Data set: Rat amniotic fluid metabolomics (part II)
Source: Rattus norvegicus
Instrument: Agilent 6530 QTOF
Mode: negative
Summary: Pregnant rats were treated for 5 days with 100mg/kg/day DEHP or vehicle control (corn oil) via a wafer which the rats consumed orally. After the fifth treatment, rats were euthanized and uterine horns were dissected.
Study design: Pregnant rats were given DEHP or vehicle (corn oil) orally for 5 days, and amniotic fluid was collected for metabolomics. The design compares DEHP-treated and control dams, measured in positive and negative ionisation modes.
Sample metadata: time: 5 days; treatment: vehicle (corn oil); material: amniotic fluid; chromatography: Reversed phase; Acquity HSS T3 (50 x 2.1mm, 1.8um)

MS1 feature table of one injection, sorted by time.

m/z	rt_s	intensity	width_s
135.899	1423	1.6e3	50
207.923	1423	1.2e3	34
203.972	1423	1.1e3	15
372.901	1424	1.9e3	48
956.976	1424	1.1e3	80
191.860	1425	1.4e3	10
446.904	1425	1.3e3	40
279.870	1426	9.8e2	4
748.513	1426	3.1e3	6
310.930	1426	2.6e3	89
738.492	1426	1.0e3	4
440.888	1427	2.0e3	48
269.840	1427	9.5e2	30
209.834	1427	1.2e3	28
284.269	1427	1.0e3	19
162.932	1428	1.1e3	37
271.834	1428	9.9e2	14
733.549	1428	2.0e3	4
753.531	1428	1.1e3	4
363.327	1429	1.6e3	4
102.945	1429	2.8e3	6
232.917	1429	1.5e3	17
570.844	1429	9.9e2	48
508.875	1430	1.6e3	47
148.930	1430	1.2e3	4
166.924	1430	1.4e3	67
798.528	1431	2.5e3	4
175.957	1432	9.5e2	31
284.927	1432	9.5e2	11
812.548	1433	2.1e3	4
207.925	1433	1.3e3	8
368.890	1433	9.9e2	10
362.939	1433	9.9e2	7
774.533	1434	3.2e3	5
194.925	1434	1.2e3	6
774.527	1434	3.6e3	6
284.929	1434	9.2e2	7
469.438	1435	4.0e3	4
550.863	1435	9.8e2	42
795.561	1435	1.2e3	4
612.834	1436	9.2e2	19
132.869	1436	3.7e3	83
414.889	1437	1.4e3	48
502.858	1437	1.0e3	44
217.864	1437	9.3e2	4
824.546	1438	3.8e3	4
201.889	1438	3.3e3	41
346.902	1438	1.1e3	12
278.907	1438	1.0e3	7
203.886	1438	2.1e3	40
149.919	1438	1.3e3	16
209.835	1439	1.1e3	16
800.545	1440	2.1e3	7
248.963	1440	2.1e3	153
184.900	1440	1.4e3	6
174.869	1440	1.4e3	47
570.466	1440	4.3e3	4
348.950	1440	1.6e3	4
760.549	1440	1.1e3	4
192.928	1441	4.5e3	36
580.495	1441	2.9e3	3
362.943	1441	2.5e3	4
820.568	1441	2.1e3	5
456.218	1441	1.8e3	5
421.408	1441	9.2e2	2
428.187	1441	2.3e3	9
873.512	1441	2.2e3	5
770.580	1441	1.7e3	3
867.496	1441	1.7e3	5
384.162	1441	1.0e3	8
895.490	1441	1.0e3	5
179.055	1441	9.7e2	5
431.194	1441	9.5e2	9
805.526	1442	4.6e3	5
379.267	1442	2.9e3	14
935.483	1442	1.7e3	5
180.901	1442	1.1e3	5
941.494	1442	1.1e3	6
219.953	1442	1.0e3	4
895.504	1442	1.0e3	4
833.515	1442	3.3e3	5
951.527	1442	2.2e3	6
194.924	1442	2.0e3	10
469.437	1442	1.5e3	4
171.946	1442	1.1e3	10
429.190	1442	1.1e3	4
215.957	1442	9.9e2	12
869.503	1442	9.1e2	4
736.550	1443	4.9e3	3
102.935	1443	3.2e3	3
218.953	1443	2.6e3	7
832.522	1443	1.7e3	4
344.093	1443	1.0e3	9
874.555	1443	4.0e3	4
942.533	1443	1.0e3	4
376.924	1443	1.0e3	12
348.946	1444	1.7e3	6
832.527	1444	1.6e3	4
209.921	1444	1.3e3	10
812.539	1444	9.3e2	5
393.143	1444	9.2e2	6
774.530	1445	1.3e3	4
588.476	1445	2.4e3	4
269.838	1445	9.5e2	3
182.900	1446	2.4e3	57
808.496	1446	1.6e3	4
590.482	1446	1.1e3	4
598.505	1446	1.1e3	3
812.552	1446	9.1e2	5
740.504	1446	5.1e3	4
850.562	1446	5.1e3	4
481.331	1446	3.9e3	6
128.880	1446	2.0e3	19
165.899	1446	9.3e2	5
880.491	1447	2.4e3	4
886.506	1447	1.9e3	4
948.475	1447	1.7e3	4
957.970	1447	1.6e3	115
369.239	1447	1.1e3	39
918.545	1447	1.0e3	6
743.498	1447	9.5e2	3
201.889	1447	3.4e3	31
339.326	1447	2.6e3	4
140.893	1447	1.3e3	3
193.858	1448	1.4e3	12
135.901	1448	1.4e3	20
195.812	1448	1.3e3	17
801.549	1448	1.2e3	5
788.542	1448	1.1e3	4
232.917	1448	1.1e3	6
102.953	1449	2.5e3	6
393.151	1449	9.4e2	10
556.202	1449	9.6e2	4
619.289	1450	1.8e3	38
841.566	1450	1.5e3	5
554.202	1450	1.5e3	4
576.198	1450	1.1e3	4
134.888	1450	4.6e3	5
544.175	1450	1.2e3	5
365.343	1451	2.3e3	5
372.901	1451	1.5e3	21
763.553	1451	1.3e3	6
508.877	1451	1.3e3	13
164.838	1452	1.8e3	9
174.868	1452	1.5e3	17
215.870	1452	1.4e3	18
209.833	1453	1.4e3	13
193.855	1453	1.0e3	7
169.833	1453	9.2e2	11
902.489	1453	9.2e2	6
906.503	1453	2.7e3	6
159.948	1453	2.6e3	27
912.521	1453	2.3e3	6
834.503	1453	1.8e3	6
846.580	1453	1.5e3	3
862.492	1453	1.0e3	5
974.489	1454	2.2e3	7
834.510	1454	1.8e3	7
836.553	1454	1.6e3	4
837.573	1454	9.7e2	3
907.503	1454	1.3e3	3
956.974	1454	1.1e3	23
171.947	1454	9.4e2	6
739.551	1455	3.3e3	4
362.946	1455	3.1e3	23
207.923	1455	2.8e3	17
348.950	1455	1.8e3	13
879.539	1455	1.7e3	4
885.555	1455	1.4e3	5
807.542	1455	1.0e3	5
817.569	1455	3.8e3	4
203.972	1455	2.8e3	23
762.514	1455	2.5e3	2
947.526	1455	1.3e3	4
209.921	1455	1.2e3	23
150.931	1455	9.8e2	9
841.546	1456	9.6e2	5
138.894	1456	3.6e3	70
840.533	1456	2.0e3	4
980.512	1456	1.8e3	7
381.260	1456	1.3e3	27
986.535	1456	1.1e3	4
363.946	1456	1.0e3	20
918.548	1457	3.5e3	4
908.516	1457	1.4e3	6
770.516	1457	9.9e2	5
761.583	1457	2.6e3	5
352.917	1457	1.9e3	21
554.201	1457	1.1e3	4
546.172	1457	9.8e2	4
209.835	1457	9.8e2	4
556.202	1457	9.8e2	4
140.899	1458	1.1e3	17
194.925	1459	2.0e3	24
403.165	1459	1.8e3	22
221.902	1459	1.3e3	25
806.498	1459	9.3e2	3
163.898	1460	3.8e3	16
456.218	1460	1.7e3	17
886.521	1460	1.6e3	5
